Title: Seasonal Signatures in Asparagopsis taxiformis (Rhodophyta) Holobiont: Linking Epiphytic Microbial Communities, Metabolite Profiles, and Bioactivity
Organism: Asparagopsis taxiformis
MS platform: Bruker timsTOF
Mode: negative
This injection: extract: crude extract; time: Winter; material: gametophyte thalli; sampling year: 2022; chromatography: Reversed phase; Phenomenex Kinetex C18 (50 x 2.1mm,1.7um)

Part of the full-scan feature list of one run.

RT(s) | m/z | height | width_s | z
13 | 143.916 | 1.7e3 | 15 | -
15 | 264.926 | 1.4e3 | 11 | -
19 | 174.993 | 1.2e3 | 7 | -
28 | 206.994 | 3.5e3 | 7 | -
28 | 395.116 | 3.3e3 | 7 | -
28 | 252.738 | 3.2e3 | 13 | -
30 | 322.989 | 3.9e3 | 7 | -
30 | 260.981 | 3.9e3 | 9 | -
30 | 334.800 | 3.7e3 | 7 | -
30 | 176.899 | 3.6e3 | 7 | -
30 | 277.006 | 3.6e3 | 11 | -
30 | 138.023 | 3.3e3 | 9 | -
30 | 173.009 | 3.2e3 | 11 | -
30 | 156.991 | 3.1e3 | 9 | -
30 | 332.804 | 3.0e3 | 7 | -
30 | 299.098 | 2.8e3 | 11 | -
32 | 438.990 | 4.0e3 | 7 | -
32 | 436.992 | 3.8e3 | 7 | -
32 | 342.782 | 3.7e3 | 7 | -
32 | 372.823 | 3.0e3 | 18 | -
32 | 134.986 | 2.3e3 | 15 | -
34 | 247.979 | 3.5e3 | 7 | -
34 | 425.040 | 3.3e3 | 7 | -
34 | 323.022 | 3.1e3 | 11 | -
34 | 156.888 | 2.5e3 | 26 | -
36 | 250.739 | 3.5e3 | 15 | -
36 | 346.672 | 1.9e3 | 10 | -
38 | 117.004 | 4.0e3 | 9 | -
38 | 287.011 | 3.3e3 | 7 | -
38 | 234.976 | 2.5e3 | 16 | -
38 | 331.020 | 2.0e3 | 7 | -
39 | 173.013 | 2.8e3 | 16 | -
39 | 342.676 | 2.5e3 | 10 | -
39 | 132.983 | 2.4e3 | 31 | -
39 | 220.996 | 1.7e3 | 20 | -
41 | 312.823 | 1.8e3 | 18 | -
41 | 255.233 | 1.2e3 | 30 | -
44 | 111.930 | 3.6e3 | 18 | -
44 | 271.844 | 2.8e3 | 24 | -
44 | 394.657 | 2.1e3 | 10 | -
44 | 217.888 | 1.5e3 | 6 | -
47 | 142.949 | 2.3e3 | 13 | -
47 | 388.663 | 1.9e3 | 11 | -
47 | 254.818 | 1.6e3 | 11 | -
48 | 140.952 | 2.9e3 | 15 | -
48 | 173.944 | 1.4e3 | 10 | -
53 | 256.846 | 3.3e3 | 39 | -
53 | 718.315 | 1.5e3 | 29 | -
54 | 260.842 | 3.5e3 | 35 | -
54 | 439.647 | 3.0e3 | 29 | -
54 | 227.831 | 2.7e3 | 47 | -
56 | 442.643 | 2.4e3 | 29 | -
57 | 224.836 | 1.3e3 | 13 | -
61 | 236.992 | 1.2e3 | 6 | -
62 | 148.962 | 1.6e3 | 12 | -
64 | 563.554 | 2.8e3 | 25 | -
65 | 337.740 | 3.4e3 | 26 | -
65 | 444.643 | 2.5e3 | 49 | -
66 | 435.653 | 1.4e3 | 25 | -
68 | 404.725 | 1.5e3 | 18 | -
68 | 448.645 | 1.2e3 | 5 | -
69 | 531.629 | 2.1e3 | 25 | -
78 | 224.836 | 1.4e3 | 14 | -
82 | 121.030 | 1.7e3 | 27 | -
84 | 122.941 | 1.4e3 | 24 | -
84 | 261.837 | 1.3e3 | 8 | -
86 | 128.893 | 1.8e3 | 73 | -
86 | 148.962 | 1.5e3 | 38 | -
87 | 255.233 | 1.5e3 | 23 | -
97 | 100.973 | 1.3e3 | 13 | -
98 | 174.841 | 1.7e3 | 61 | -
99 | 172.883 | 1.4e3 | 13 | -
100 | 170.845 | 1.7e3 | 83 | -
100 | 216.833 | 1.6e3 | 43 | -
115 | 184.823 | 2.9e3 | 63 | -
117 | 234.976 | 1.3e3 | 5 | -
121 | 158.845 | 3.4e3 | 54 | -
123 | 218.007 | 1.4e3 | 12 | -
123 | 294.744 | 1.3e3 | 11 | -
125 | 248.756 | 4.0e3 | 60 | -
127 | 324.727 | 2.2e3 | 48 | -
127 | 356.718 | 2.0e3 | 56 | -
127 | 296.742 | 1.3e3 | 21 | -
128 | 254.750 | 3.5e3 | 65 | -
129 | 330.721 | 3.5e3 | 54 | -
129 | 162.841 | 3.4e3 | 55 | -
129 | 354.720 | 1.7e3 | 46 | -
134 | 180.827 | 2.9e3 | 55 | -
134 | 255.233 | 1.3e3 | 13 | -
140 | 234.976 | 1.3e3 | 8 | -
162 | 188.906 | 1.5e3 | 18 | -
174 | 246.929 | 2.2e3 | 197 | -
183 | 255.234 | 1.4e3 | 29 | -
192 | 180.827 | 1.3e3 | 7 | -
193 | 250.813 | 1.1e3 | 9 | -
195 | 255.233 | 1.4e3 | 8 | -
202 | 248.815 | 1.6e3 | 63 | -
207 | 255.233 | 1.3e3 | 16 | -
213 | 262.908 | 1.0e3 | 7 | -
215 | 138.936 | 2.2e3 | 63 | -
